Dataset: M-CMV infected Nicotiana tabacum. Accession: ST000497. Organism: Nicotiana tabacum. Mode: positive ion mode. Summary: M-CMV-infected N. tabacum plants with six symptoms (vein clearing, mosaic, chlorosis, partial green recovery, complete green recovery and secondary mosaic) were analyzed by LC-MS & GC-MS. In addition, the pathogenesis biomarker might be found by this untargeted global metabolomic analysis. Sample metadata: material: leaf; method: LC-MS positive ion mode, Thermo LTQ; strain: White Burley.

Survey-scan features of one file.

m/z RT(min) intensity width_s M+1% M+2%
154.7 0.02 6.0e5 2 6 11
136.9 0.02 3.3e5 2 - -
151.0 0.02 1.9e5 2 - -
168.9 0.02 1.6e5 2 - -
165.0 0.02 1.3e5 2 - -
234.8 0.54 8.8e5 4 - -
475.1 0.54 7.5e4 2 - -
166.7 0.55 4.3e6 5 3 -
218.8 0.55 1.0e6 5 - -
180.8 0.55 8.8e5 5 - -
262.8 0.55 1.6e5 5 - -
348.6 0.55 8.9e4 5 37 -
252.6 0.55 8.4e4 5 - -
178.2 0.55 7.9e4 4 - -
122.9 0.55 6.6e6 5 - -
138.8 0.55 3.9e6 5 2 -
150.9 0.55 3.6e6 5 - -
152.9 0.55 1.0e6 5 7 -
152.0 0.55 7.6e5 5 - -
194.8 0.55 6.9e5 5 - -
184.5 0.55 6.4e5 4 - -
232.9 0.55 3.4e5 5 - -
234.1 0.55 3.2e5 5 - -
248.7 0.55 2.5e5 5 - -
278.6 0.55 1.5e5 3 - -
249.7 0.55 1.3e5 3 - -
212.7 0.55 1.2e5 4 - -
107.0 0.55 8.5e4 5 - -
148.9 0.56 3.8e5 5 - -
119.0 0.56 3.5e5 5 - -
180.1 0.56 2.6e5 4 - -
250.7 0.56 2.3e5 5 - -
156.1 0.56 1.4e5 4 - -
194.2 0.56 1.3e5 5 - -
136.8 0.57 2.0e6 5 - -
125.0 0.57 9.2e5 5 4 -
166.1 0.57 7.4e5 3 - -
138.0 0.57 7.1e5 5 - -
121.0 0.57 4.9e5 5 - -
362.5 0.57 8.0e4 5 - -
459.0 0.57 7.6e4 5 - -
164.8 0.57 1.1e6 5 - -
124.0 0.57 9.5e5 5 - -
146.1 0.57 7.2e5 6 - -
105.0 0.57 6.7e5 5 13 -
156.7 0.57 3.7e5 4 - -
220.9 0.57 3.1e5 5 21 19
219.9 0.57 2.8e5 5 - -
133.0 0.57 2.4e5 5 - -
89.1 0.57 2.3e5 6 - -
135.0 0.57 1.9e5 5 - -
235.9 0.57 1.7e5 5 - -
147.1 0.57 1.6e5 5 - -
246.8 0.57 1.5e5 4 - -
183.1 0.57 1.3e5 4 - -
248.0 0.57 1.1e5 4 - -
120.1 0.57 1.1e5 5 - -
264.8 0.57 9.4e4 4 - -
140.8 0.57 9.1e4 4 - -
192.8 0.57 8.0e4 4 - -
178.9 0.58 3.6e5 5 - -
364.4 0.58 1.0e5 2 - -
186.9 0.61 9.7e4 3 - -
321.0 0.62 1.9e5 2 19 -
236.8 0.62 1.2e5 7 - -
404.8 0.62 1.4e5 2 15 -
488.7 0.62 1.2e5 3 - -
337.0 0.62 1.2e5 2 - -
572.8 0.62 7.5e4 2 - -
168.8 0.64 1.8e6 2 - -
206.9 0.64 1.2e6 2 3 22
290.9 0.64 1.1e6 1 5 30
374.7 0.64 5.6e5 2 - -
458.7 0.64 3.7e5 1 - -
544.7 0.64 2.5e5 1 9 25
170.9 0.64 2.2e5 5 - -
626.5 0.64 2.1e5 1 - -
376.8 0.64 1.9e5 1 - -
460.8 0.64 1.7e5 2 - -
628.6 0.64 1.0e5 1 21 -
794.6 0.64 8.2e4 1 35 -
112.8 0.64 2.4e5 1 - -
280.9 0.64 2.3e5 1 - -
542.8 0.64 2.1e5 2 28 -
196.9 0.64 2.0e5 2 - -
364.8 0.64 1.9e5 2 - -
84.9 0.64 1.8e5 4 - -
534.7 0.64 1.5e5 1 - -
532.7 0.64 1.4e5 1 - -
114.8 0.64 1.2e5 1 - -
450.8 0.64 1.1e5 4 - -
616.5 0.64 1.1e5 1 - -
198.9 0.64 1.1e5 2 - -
175.0 0.64 9.0e4 2 - -
618.6 0.64 8.1e4 1 - -
177.2 0.65 1.7e5 2 - -
325.3 0.65 9.3e4 3 - -
189.2 0.65 7.7e4 3 15 -
185.0 0.66 3.4e5 2 - -
226.2 0.66 2.5e5 1 11 -
